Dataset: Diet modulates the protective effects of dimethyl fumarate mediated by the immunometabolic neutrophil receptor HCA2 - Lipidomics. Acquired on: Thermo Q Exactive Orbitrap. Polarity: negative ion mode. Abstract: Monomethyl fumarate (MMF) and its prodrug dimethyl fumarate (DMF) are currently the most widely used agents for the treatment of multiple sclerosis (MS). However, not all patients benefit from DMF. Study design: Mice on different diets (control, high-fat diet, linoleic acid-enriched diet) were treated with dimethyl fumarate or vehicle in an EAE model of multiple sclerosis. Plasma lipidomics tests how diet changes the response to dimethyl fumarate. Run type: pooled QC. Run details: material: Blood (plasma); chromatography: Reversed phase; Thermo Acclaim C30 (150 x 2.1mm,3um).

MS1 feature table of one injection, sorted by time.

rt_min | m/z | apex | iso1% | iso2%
36.74 | 1310.761 | 1.0e5 | - | -
36.74 | 605.755 | 1.0e5 | - | -
36.74 | 956.868 | 1.0e5 | - | -
36.74 | 1024.858 | 9.4e4 | - | -
36.74 | 697.887 | 8.8e4 | - | -
36.74 | 772.882 | 8.3e4 | - | -
36.74 | 908.858 | 8.1e4 | - | -
36.74 | 606.039 | 8.0e4 | - | -
36.74 | 1228.818 | 7.8e4 | - | -
36.74 | 1622.720 | 6.7e4 | - | -
36.74 | 1344.763 | 5.6e4 | - | -
36.74 | 1296.802 | 4.9e4 | - | -
36.74 | 793.360 | 4.9e4 | - | -
36.74 | 672.860 | 4.7e4 | - | -
36.74 | 1378.753 | 4.4e4 | - | -
36.74 | 565.800 | 4.2e4 | - | -
36.74 | 804.817 | 4.2e4 | - | -
36.74 | 398.951 | 4.0e4 | - | -
36.74 | 668.842 | 3.7e4 | - | -
36.79 | 329.030 | 4.0e5 | - | -
36.79 | 351.012 | 2.5e5 | - | -
36.79 | 560.904 | 9.4e4 | - | -
36.79 | 1034.801 | 8.9e4 | - | -
36.79 | 492.916 | 8.8e4 | - | -
36.79 | 486.987 | 7.7e4 | - | -
36.79 | 554.975 | 7.5e4 | - | -
36.79 | 902.838 | 7.5e4 | - | -
36.79 | 970.825 | 7.3e4 | - | -
36.79 | 834.850 | 7.0e4 | - | -
36.79 | 782.914 | 6.8e4 | - | -
36.79 | 850.903 | 5.8e4 | - | -
36.79 | 714.928 | 5.5e4 | - | -
36.79 | 968.823 | 4.6e4 | - | -
36.79 | 600.854 | 3.7e4 | - | -
36.82 | 966.815 | 1.2e5 | - | -
36.82 | 698.875 | 9.1e4 | - | -
36.85 | 383.982 | 1.8e5 | - | -
36.85 | 458.001 | 1.6e5 | - | -
36.85 | 512.800 | 1.2e5 | - | -
36.85 | 394.891 | 5.5e4 | - | -
36.87 | 766.862 | 8.3e4 | - | -
36.87 | 630.887 | 7.6e4 | - | -
36.87 | 751.922 | 3.7e4 | - | -
36.91 | 547.959 | 4.4e4 | - | -
36.96 | 650.871 | 3.9e4 | - | -
37.11 | 469.783 | 1.2e5 | - | -
37.11 | 483.798 | 1.0e5 | - | -
37.11 | 500.786 | 5.9e4 | - | -
37.11 | 498.786 | 4.7e4 | - | -
37.11 | 512.801 | 4.1e4 | - | -
37.11 | 514.802 | 3.8e4 | - | -
37.27 | 469.783 | 5.1e5 | 12 | -
37.27 | 483.799 | 4.8e5 | 13 | -
37.27 | 352.855 | 2.5e5 | - | -
37.27 | 498.787 | 2.4e5 | - | -
37.27 | 500.787 | 2.3e5 | - | -
37.27 | 674.728 | 2.1e5 | - | -
37.27 | 366.870 | 2.0e5 | 9 | -
37.27 | 512.802 | 1.9e5 | - | -
37.27 | 497.815 | 1.8e5 | - | -
37.27 | 465.789 | 1.8e5 | 20 | 59
37.27 | 514.802 | 1.8e5 | - | -
37.27 | 413.793 | 1.6e5 | - | -
37.27 | 479.805 | 1.5e5 | - | -
37.27 | 660.712 | 1.4e5 | - | -
37.27 | 670.734 | 1.3e5 | 25 | -
37.27 | 656.718 | 1.1e5 | - | -
37.27 | 481.804 | 9.3e4 | - | -
37.27 | 427.809 | 9.2e4 | - | -
37.27 | 395.782 | 8.3e4 | - | -
37.27 | 502.782 | 8.0e4 | - | -
37.27 | 553.806 | 7.6e4 | 27 | -
37.27 | 684.750 | 6.9e4 | - | -
37.27 | 539.790 | 6.8e4 | - | -
37.27 | 571.852 | 6.2e4 | - | -
37.27 | 516.797 | 6.1e4 | - | -
37.27 | 528.818 | 6.0e4 | - | -
37.27 | 496.791 | 5.9e4 | - | -
37.27 | 557.800 | 5.7e4 | - | -
37.27 | 543.784 | 5.2e4 | - | -
37.27 | 493.821 | 5.0e4 | - | -
37.27 | 380.886 | 5.0e4 | - | -
37.27 | 366.907 | 4.9e4 | - | -
37.27 | 510.807 | 4.9e4 | - | -
37.27 | 507.800 | 3.7e4 | - | -
37.27 | 567.821 | 3.7e4 | - | -
37.38 | 469.784 | 8.3e4 | - | -
37.38 | 483.800 | 7.6e4 | - | -
37.60 | 483.799 | 1.9e5 | - | -
37.60 | 469.783 | 1.9e5 | - | -
37.60 | 500.787 | 9.1e4 | - | -
37.60 | 352.855 | 8.5e4 | - | -
37.60 | 366.870 | 7.6e4 | - | -
37.60 | 465.788 | 7.6e4 | - | -
37.60 | 512.802 | 7.1e4 | - | -
37.60 | 479.804 | 5.8e4 | - | -
37.77 | 469.783 | 3.8e4 | - | -
